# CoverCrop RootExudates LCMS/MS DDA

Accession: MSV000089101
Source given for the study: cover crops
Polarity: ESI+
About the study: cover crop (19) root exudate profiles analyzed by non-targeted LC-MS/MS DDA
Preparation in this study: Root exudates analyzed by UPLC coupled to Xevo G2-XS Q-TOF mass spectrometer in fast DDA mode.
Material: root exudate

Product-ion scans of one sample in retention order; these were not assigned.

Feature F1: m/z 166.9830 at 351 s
mz        RA
70.0644   41
79.0546   39
84.9599   1000
84.9652   687
91.0564   35
111.0456  43
127.0560  47
139.0580  37
140.0651  115
165.0281  47

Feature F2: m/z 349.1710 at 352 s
mz        RA
97.0876   354
110.0077  508
134.9859  277
159.0355  338
176.8903  385
177.8792  338
186.9180  508
202.9748  323
208.9982  323
249.0819  496
273.0851  308
276.0896  338
280.8663  369
286.1821  369
289.1786  292
291.1616  692
331.1767  292
331.1934  1000

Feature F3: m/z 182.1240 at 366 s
mz        RA
56.9440   43
57.0522   33
69.0722   47
77.0378   38
79.0546   71
96.0819   189
96.0876   71
97.9662   111
97.9721   196
98.9617   63
99.9331   60
99.9861   36
100.9310  72
100.9555  82
100.9595  32
100.9698  77
114.0927  1000
138.9209  34

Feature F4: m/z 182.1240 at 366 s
mz        RA
69.0689   67
79.0500   87
79.0553   67
79.0587   46
80.0577   78
96.0770   58
96.0836   136
97.0704   64
97.9705   438
97.9762   136
98.9654   72
99.9345   73
100.9390  86
100.9563  47
114.0919  1000
114.1009  233
115.0940  164
139.1239  60

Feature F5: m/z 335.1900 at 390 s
mz        RA
167.0281  409
167.0423  545
180.1445  614
195.9044  704
196.9426  795
207.1125  545
212.8964  432
244.0636  1000
276.2352  454
277.1457  454
303.1972  568
317.2171  1000
318.2079  409

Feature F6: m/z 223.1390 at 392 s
mz        RA
81.0329   122
81.9604   76
90.9128   76
91.0536   73
91.0600   70
92.0671   149
96.9389   239
97.9505   193
97.9703   1000
105.0712  244
108.9508  68
122.9518  141
137.0305  81
137.9660  135
138.9746  68
142.9564  68
155.0925  81
209.1217  81

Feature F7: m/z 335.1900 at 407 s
mz        RA
147.0402  492
172.8612  193
189.1165  308
190.9487  185
208.1146  185
218.8655  220
235.9304  220
249.1099  220
253.1080  507
253.1191  504
277.1638  211
277.1746  879
289.1873  229
317.2011  399
317.2148  1000
318.2046  193
318.2180  483
330.3299  211

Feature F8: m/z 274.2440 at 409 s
mz        RA
88.0749   332
96.9630   174
98.1055   157
102.0934  646
123.0924  201
129.0492  244
135.0784  288
137.0952  157
142.0778  183
146.9145  157
155.0321  227
161.1180  201
166.1297  183
187.0768  174
194.1619  262
212.2345  235
213.1595  183
256.2608  1000

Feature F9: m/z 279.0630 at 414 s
mz        RA
173.0497  31
201.0470  1000
202.0510  109

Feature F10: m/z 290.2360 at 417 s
mz        RA
70.9807   35
71.0892   89
88.0779   75
88.0835   31
112.0596  39
122.0799  78
135.0398  29
147.0815  26
148.1163  41
166.9384  33
167.0989  30
209.1095  70
210.2208  29
242.2362  127
242.2502  1000
243.2422  27
243.2556  70
272.2793  34

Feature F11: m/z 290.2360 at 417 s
mz        RA
74.0627   36
88.0785   126
96.9966   26
118.0860  48
124.9898  22
153.0258  24
191.0762  88
191.0986  20
201.0824  25
242.2472  1000
242.2681  53
243.2532  166
272.2628  35

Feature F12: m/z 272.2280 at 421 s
mz        RA
68.0543   26
85.9681   27
86.0594   116
100.0767  154
100.0846  122
118.0852  106
123.0152  32
131.0896  37
148.0846  29
148.9907  27
212.2275  28
212.2348  41
212.2447  41
231.1454  47
231.1883  30
254.2527  1000
255.2460  112
255.2604  57

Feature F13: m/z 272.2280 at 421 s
mz        RA
70.0623   25
71.0594   28
86.0588   44
86.0642   66
96.0513   27
100.0767  480
101.0726  42
101.0783  40
101.0842  25
118.0850  23
119.0873  22
137.9613  27
144.9672  21
213.2319  21
254.2504  1000
255.2468  132
255.2608  21

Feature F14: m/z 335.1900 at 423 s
mz        RA
91.0577   226
123.1136  214
153.0177  214
163.0724  262
175.0426  214
181.0393  214
187.0351  238
193.0849  238
207.0975  429
209.1274  1000
210.0787  405
235.1305  488
236.1278  262
253.1201  500
276.1831  250
295.2127  333
317.2116  234
317.2246  488

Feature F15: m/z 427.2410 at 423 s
mz        RA
81.0348   333
99.9958   1000
133.0384  759
164.0451  352
169.0517  463
175.0787  352
187.0531  481
202.1412  888
214.9206  611
228.9983  389
239.1044  370
246.0076  389
302.1386  370
310.1783  352
355.1884  370
380.4532  629
381.2316  685
398.2823  611

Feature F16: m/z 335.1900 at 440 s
mz        RA
129.0662  345
139.0442  310
139.0615  414
154.0940  741
178.9137  448
191.1504  552
206.9487  483
211.0618  328
235.1056  1000
235.1331  569
250.0988  362
253.1125  795
253.1226  965
254.0901  362
254.1064  362
317.1698  345
317.2007  810
317.2205  673

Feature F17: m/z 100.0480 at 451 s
mz        RA
58.0259   209
58.0292   732
69.0343   315
82.0740   644
98.0655   1000

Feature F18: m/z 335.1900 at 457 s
mz        RA
125.0958  358
145.9193  340
207.1030  698
233.0024  377
235.1408  453
238.2262  340
249.1145  377
252.1534  396
253.1136  1000
259.1735  528
277.1234  886
277.1600  830
278.1808  377
289.1825  453
289.2137  377
294.1364  340

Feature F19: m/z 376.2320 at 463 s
mz        RA
126.0572  72
183.0429  136
203.1783  64
205.1947  88
209.1278  282
209.1447  77
210.1076  122
215.0994  133
243.1476  67
275.1853  168
292.2035  415
293.1853  428
293.2064  287
295.1637  104
302.1900  1000
303.1896  109
310.6864  72
358.2894  93

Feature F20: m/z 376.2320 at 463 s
mz        RA
125.0701  36
209.1283  184
209.1371  111
210.1251  35
215.1016  41
218.1335  124
219.1175  54
219.1313  63
265.1061  39
275.1808  50
292.1959  207
292.2102  248
293.1865  405
293.2141  35
294.1964  43
302.1873  1000
358.2390  36
358.2597  77

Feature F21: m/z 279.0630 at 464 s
mz        RA
201.0469  1000
202.0498  111

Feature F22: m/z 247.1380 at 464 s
mz        RA
112.9518  49
124.0884  1000
135.0817  52
146.9790  49
148.0892  131
165.0170  57
171.0783  66
230.0641  271

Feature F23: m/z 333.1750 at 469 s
mz        RA
84.9589   742
126.0952  355
140.0650  339
165.0534  1000
174.1415  290
189.0022  500
192.8789  339
201.0372  355
204.9831  306
205.0338  435
229.1175  322
233.8924  290
251.1484  290
252.1957  322
274.8308  322
276.1638  290
316.2336  290

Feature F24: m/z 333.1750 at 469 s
mz        RA
73.0305   677
167.0708  774
180.9792  774
205.1110  581
205.9057  807
206.0439  581
217.0445  677
219.1477  1000
248.9913  581
275.0954  645
294.1552  581

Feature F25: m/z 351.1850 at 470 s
mz        RA
93.0363   169
122.0331  211
135.0532  157
149.0550  205
149.0639  165
177.0873  96
179.0720  177
191.0735  128
191.1108  139
205.0863  103
207.1070  136
249.1124  1000
263.1293  325
277.1373  247
278.1431  112
291.1609  150
292.1589  103
333.2083  144

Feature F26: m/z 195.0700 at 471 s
mz        RA
56.9661   48
77.0394   187
77.0473   100
78.0441   34
79.0525   29
92.9712   77
93.0311   81
95.0495   718
97.0748   34
106.0800  57
107.0529  34
107.0908  133
108.9613  27
113.9606  60
121.0302  1000
122.1115  29
143.0306  28
149.0636  139

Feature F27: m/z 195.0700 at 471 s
mz        RA
65.0469   52
67.0564   33
77.0350   93
77.0414   517
78.0449   40
85.9494   83
92.9707   40
93.0330   163
95.0492   576
95.0569   123
97.9633   50
113.9498  38
121.0303  1000
122.0293  42
122.0398  76
135.0460  30
139.0455  36
149.0594  153

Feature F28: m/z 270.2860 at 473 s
mz        RA
71.0873   465
92.0568   488
93.0712   1000
113.0583  488
139.0837  535
141.0150  419
144.1759  954
157.9730  488
256.2014  419

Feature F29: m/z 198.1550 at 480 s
mz        RA
69.0383   54
79.9579   23
83.0526   23
86.0613   1000
91.0613   61
100.9570  21
113.0677  25
114.0884  37
114.1049  26
116.9671  22
116.9738  24
120.9563  22
137.0280  32
149.0595  35
168.0878  21

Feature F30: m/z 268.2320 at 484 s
mz        RA
65.0401   252
68.0578   224
71.0873   186
81.0723   728
85.0651   345
85.1034   196
91.0553   186
93.0702   419
95.0817   478
95.0878   1000
99.0842   233
109.1062  205
111.0805  224
137.1363  624
150.9902  242
161.8910  270
183.0333  196
211.2035  345

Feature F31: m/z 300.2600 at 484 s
mz        RA
100.0759  1000
282.2818  114

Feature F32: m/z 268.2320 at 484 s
mz        RA
57.0707   305
67.0569   359
69.0724   404
72.0902   211
79.0541   258
85.1019   1000
95.0831   191
95.0896   273
109.1019  789
110.1123  516
113.0440  203
117.0675  188
129.0209  273
137.0356  312
165.0690  234
195.0608  234
211.2029  195
211.2211  352

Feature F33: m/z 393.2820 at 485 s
mz        RA
126.0521  631
126.0629  123
133.9829  70
169.0246  70
208.9520  142
251.1067  104
265.1381  52
268.2615  291
268.2735  271
268.2869  132
269.2695  96
290.2500  523
291.2514  163
306.1673  78
307.1544  65
335.3001  1000
335.3167  387
336.3111  111

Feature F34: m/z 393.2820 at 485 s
mz        RA
126.0566  346
126.0645  196
127.0586  62
136.0739  59
150.0899  54
207.1547  84
215.0903  153
247.1603  141
264.1264  69
268.2637  249
280.8434  89
290.2371  171
290.2491  261
291.2509  126
291.2617  96
307.1664  76
335.3016  599
335.3127  1000

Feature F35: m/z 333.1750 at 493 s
mz        RA
103.9857  370
171.0844  370
205.0525  333
205.9428  445
207.1239  1000
211.0998  926
233.1869  352
259.1333  333
275.0142  370
289.0862  370
293.0876  370

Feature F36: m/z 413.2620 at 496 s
mz        RA
125.0158  220
133.9978  268
135.0557  964
154.0517  244
158.9131  244
169.0024  378
170.0187  268
177.1249  1000
224.0592  256
237.0361  232
240.9596  244
257.1275  293
274.2222  244
287.1230  244
330.8855  244
331.1487  293
332.2274  232
332.8505  232

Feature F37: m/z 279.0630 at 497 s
mz        RA
173.0559  20
201.0465  1000
202.0511  123

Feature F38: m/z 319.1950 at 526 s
mz        RA
85.0242   311
125.9474  345
175.0375  483
176.0638  311
207.1258  431
234.1375  328
237.1153  380
237.1884  449
237.8642  311
258.0692  311
260.0922  449
279.0938  836
279.1057  1000
279.1299  311
301.2411  362
319.1976  569

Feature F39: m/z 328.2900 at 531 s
mz        RA
87.0706   22
91.0614   22
100.0774  1000
101.0876  56
104.0707  25
104.0770  24
131.0598  25
206.9861  25
211.1699  39
301.1187  21
310.3087  111
310.3197  40

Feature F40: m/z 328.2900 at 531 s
mz        RA
100.0761  1000
101.0754  20
101.0827  45
160.9049  22
310.2971  29
310.3134  159
311.3108  34

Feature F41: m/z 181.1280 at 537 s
mz        RA
56.9698   73
57.9286   45
57.9357   166
83.0324   45
85.9638   45
93.0699   48
95.0513   73
96.9641   113
98.9615   1000
98.9701   242
99.9652   153
103.0292  50
116.9690  48
136.0980  65
151.0445  50
152.0584  118
154.0954  58
167.0769  53

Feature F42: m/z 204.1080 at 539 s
mz        RA
93.0695   55
106.0670  42
107.0780  53
132.8403  31
145.0885  31
147.0717  36
148.0741  57
148.1165  41
156.0950  31
163.0956  35
174.0787  31
174.0920  227
174.1066  40
174.1258  31
188.1084  949
189.1141  1000
190.1171  152
192.1919  41

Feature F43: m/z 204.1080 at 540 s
mz        RA
120.0829  74
120.0931  61
133.0822  35
146.0759  57
146.1026  51
147.0568  44
147.0741  32
148.0733  32
148.1107  34
161.0831  100
168.0412  56
174.0824  66
174.0930  256
188.1044  601
188.1135  518
189.1090  431
189.1188  1000
190.1186  74

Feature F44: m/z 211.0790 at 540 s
mz        RA
67.0539   72
80.9741   360
81.0662   63
88.9549   54
98.9851   1000
111.1102  66
128.9581  66
151.8919  57
196.0917  60
196.1099  96
205.0997  60

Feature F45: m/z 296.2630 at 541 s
mz        RA
67.0537   151
67.0594   342
83.0863   303
85.1061   205
95.0516   232
95.0879   440
95.0943   272
109.1009  1000
110.9751  141
118.9243  227
123.1217  422
137.1344  243
147.1281  238
153.0209  232
157.0230  146
159.0918  157
170.9286  135
238.1196  135

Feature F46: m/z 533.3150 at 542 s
mz        RA
98.9845   1000
155.0460  380
155.0529  173
211.1127  317
267.1736  74
267.1891  33

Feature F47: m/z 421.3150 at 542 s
mz        RA
112.0812  47
126.0470  152
126.0562  507
251.0107  51
262.0701  72
274.1130  44
293.1434  91
296.2917  448
297.2964  63
311.0802  51
318.2805  1000
319.2761  59
331.3683  56
363.3342  938
363.3579  106
364.3387  322
364.3516  98
364.3987  93

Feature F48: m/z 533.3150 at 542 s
mz        RA
98.9842   1000
98.9898   296
155.0483  423
211.1035  53
211.1113  191
267.1740  140
348.9876  25
493.0245  21

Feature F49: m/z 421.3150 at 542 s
mz        RA
98.9904   54
126.0452  59
126.0545  375
126.0625  161
136.0863  71
184.8935  54
220.1772  95
293.1466  56
296.2994  494
297.3056  63
317.1749  76
318.2707  114
318.2838  561
319.2917  68
363.3252  659
363.3430  1000
364.3388  139
393.2607  107

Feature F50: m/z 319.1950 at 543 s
mz        RA
116.9934  1000
119.1063  474
126.9908  627
140.9842  305
147.0204  305
192.9907  305
195.0788  458
197.0526  322
201.0570  407
237.0865  441
261.1109  339
261.1372  339
273.2454  492
278.0632  356
278.1785  339
279.0857  339
283.2801  322
308.7256  373

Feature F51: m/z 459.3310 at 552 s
mz        RA
217.0843  312
238.1324  357
247.0812  297
271.1187  550
286.8386  431
287.1183  297
312.8389  268
315.0868  282
357.2085  297
367.1156  312
419.2802  818
442.2830  535
459.3263  1000

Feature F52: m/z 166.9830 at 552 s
mz        RA
84.9584   1000
84.9656   655
85.9478   57
93.0445   99
101.9591  50
110.0423  64
122.0567  60
125.0857  45
127.0556  62
136.1357  124

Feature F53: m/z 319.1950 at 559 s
mz        RA
123.0173  317
149.0556  350
161.1126  317
186.0481  400
201.0456  1000
271.2130  333
278.1104  633
279.0815  300
279.0966  816

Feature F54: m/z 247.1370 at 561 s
mz        RA
91.0549   51
95.0910   82
96.9954   51
107.0856  70
122.0427  51
124.0867  1000
125.0939  152
135.1152  56
148.0858  107
149.0959  62
188.1419  51
189.1573  56
201.0261  65

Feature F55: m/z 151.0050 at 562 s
mz        RA
58.0635   47
66.0224   53
67.0568   113
68.9906   68
69.9913   161
69.9973   553
79.0607   111
97.9515   47
98.9608   331
124.0216  47
124.9711  1000

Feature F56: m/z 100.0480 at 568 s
mz        RA
58.0261   253
58.0318   1000
71.0531   127
98.0585   133

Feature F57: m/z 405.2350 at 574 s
mz        RA
94.0242   316
108.0568  368
124.9610  579
189.1321  404
199.0979  316
221.0865  526
238.1533  368
268.0768  404
281.9264  421
291.1921  386
292.1362  719
293.1484  386
319.1928  860
320.2383  316
321.2475  772
370.2885  1000
403.0623  579

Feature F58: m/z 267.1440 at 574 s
mz        RA
81.0682   61
81.0734   79
84.9655   79
95.0847   203
95.9625   54
98.9849   1000
99.0413   54
137.1014  200
157.8865  76
160.1188  54
185.0443  109
185.8869  54
253.1093  57

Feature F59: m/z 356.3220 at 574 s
mz        RA
71.0882   60
100.0753  1000
100.0829  741
101.0793  101
145.0982  63
152.0205  128
154.0626  60
158.0418  68
165.0911  115
178.0610  63
228.8652  68
255.8846  66
308.3454  98
314.2806  77
338.3424  197
339.1496  139
339.3518  68
339.3673  77

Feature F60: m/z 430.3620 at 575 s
mz        RA
76.9955   45
97.0661   37
158.9627  33
184.1048  41
237.0821  33
271.1811  54
275.1241  33
298.0822  56
311.2895  1000
311.3027  921
312.2976  450
312.3319  43
313.7745  41
332.1437  33
348.1936  45
387.1331  71
413.1538  73

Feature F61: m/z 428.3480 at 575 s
mz        RA
85.0298   1000
86.0265   39
94.0656   39
127.1528  34
144.1084  56
145.1169  58
162.1105  70
222.8434  41
244.9971  38
249.2594  48
267.2744  56
268.2751  142
295.6891  41
311.2927  86
312.3003  39
369.3072  127
370.3030  97
410.2376  36

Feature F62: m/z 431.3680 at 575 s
mz        RA
110.0583  61
193.1211  128
209.0546  54
212.1499  34
273.0608  48
303.1852  34
306.0896  34
311.2901  75
311.3090  121
312.3020  1000
313.2979  34
348.8190  50
350.8485  40
354.1317  36
391.1200  34
415.1310  44
424.3111  42

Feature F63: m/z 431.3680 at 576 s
mz        RA
81.0691   39
133.0911  48
174.0347  87
233.9546  74
243.2266  39
245.8256  46
288.1622  43
311.2915  154
311.3062  112
312.2977  1000
313.3102  136
327.0080  43
335.8510  59

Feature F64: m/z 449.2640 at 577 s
mz        RA
91.0556   613
114.9274  774
175.0407  645
199.0319  903
259.0911  645
291.1216  581
310.1153  839
319.8698  645
321.2596  1000
326.8478  581
356.8885  677
358.2794  645
373.1078  581
386.0860  645
402.1056  774
403.2129  645
432.3315  581

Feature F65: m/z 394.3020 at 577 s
mz        RA
116.9881  600
127.9624  600
134.9829  667
195.0557  667
203.0570  634
213.0389  600
221.0706  600
223.8665  800
224.0099  700
228.0909  700
242.9230  1000
255.1216  667
260.8406  867
271.1207  600
281.1753  767
294.0753  600
353.1698  634
353.2016  900

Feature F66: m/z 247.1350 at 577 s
mz        RA
83.0657   58
84.0683   55
89.0172   47
107.0642  53
118.9262  100
119.0820  40
122.9743  60
124.0885  1000
125.0888  91
125.0992  67
134.9420  91
136.9970  51
148.0834  141
148.0932  217
165.1127  44
171.1207  47
229.1953  40
229.2430  71

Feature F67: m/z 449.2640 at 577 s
mz        RA
127.0353  462
155.0040  487
231.0040  513
248.1417  462
318.0500  487
321.2263  693
323.0514  462
344.7691  487
363.0510  718
367.1198  513
385.2401  1000
393.2278  616
403.1322  513

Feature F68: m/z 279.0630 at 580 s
mz        RA
95.0862   22
149.0238  62
173.0548  38
201.0455  1000
202.0525  103

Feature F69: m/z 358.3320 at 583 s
mz        RA
79.0564   88
83.0870   177
91.0534   90
95.0877   198
97.1025   228
109.1010  183
111.1181  102
164.8755  90
296.3403  87
310.3489  925
310.3678  296
317.2197  87
322.3378  138
322.3532  434
340.3510  750
340.3659  1000
341.3523  135
341.3644  117

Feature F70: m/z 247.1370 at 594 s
mz        RA
66.0366   51
80.0524   64
93.0702   140
107.0568  44
121.0204  59
124.0864  1000
125.0907  93
125.0973  196
135.1162  59
136.9303  81
141.0117  51
148.0830  117
148.0880  52
161.0878  51
165.1128  113
176.0719  64
204.1237  51
229.1749  51

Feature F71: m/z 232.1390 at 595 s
mz        RA
103.0309  42
119.0329  42
123.9684  117
130.0781  44
132.0818  94
133.0835  95
133.0920  108
133.1010  49
146.0595  152
150.0072  61
160.0781  199
161.0840  1000
162.0873  42
163.1148  47
173.1134  44
187.1505  47
217.1499  42

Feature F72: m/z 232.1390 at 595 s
mz        RA
55.0592   61
67.0497   49
71.0813   44
81.0336   73
132.0770  51
132.0885  223
133.0494  53
133.0911  308
145.0839  66
146.0617  123
146.1036  49
154.0237  68
160.0753  141
160.0848  95
161.0843  1000
162.0865  107
177.1341  46
201.0420  63

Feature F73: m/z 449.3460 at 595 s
mz        RA
126.0530  219
127.0589  35
201.0760  40
216.9217  40
254.9146  41
263.1029  31
285.0865  61
324.3234  137
324.3334  111
325.3286  57
346.3079  628
346.3277  89
347.3231  142
350.1665  31
363.0696  47
391.3651  1000
392.3728  346
418.1450  34

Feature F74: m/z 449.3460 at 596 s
mz        RA
126.0549  415
127.0557  96
127.0669  38
204.1479  50
239.9159  32
299.2763  42
324.3257  149
346.3090  792
347.3117  319
363.0514  41
368.2495  63
391.3613  1000
391.3737  373
391.3896  60
392.3688  427
393.3856  70
418.8963  36
430.0671  39
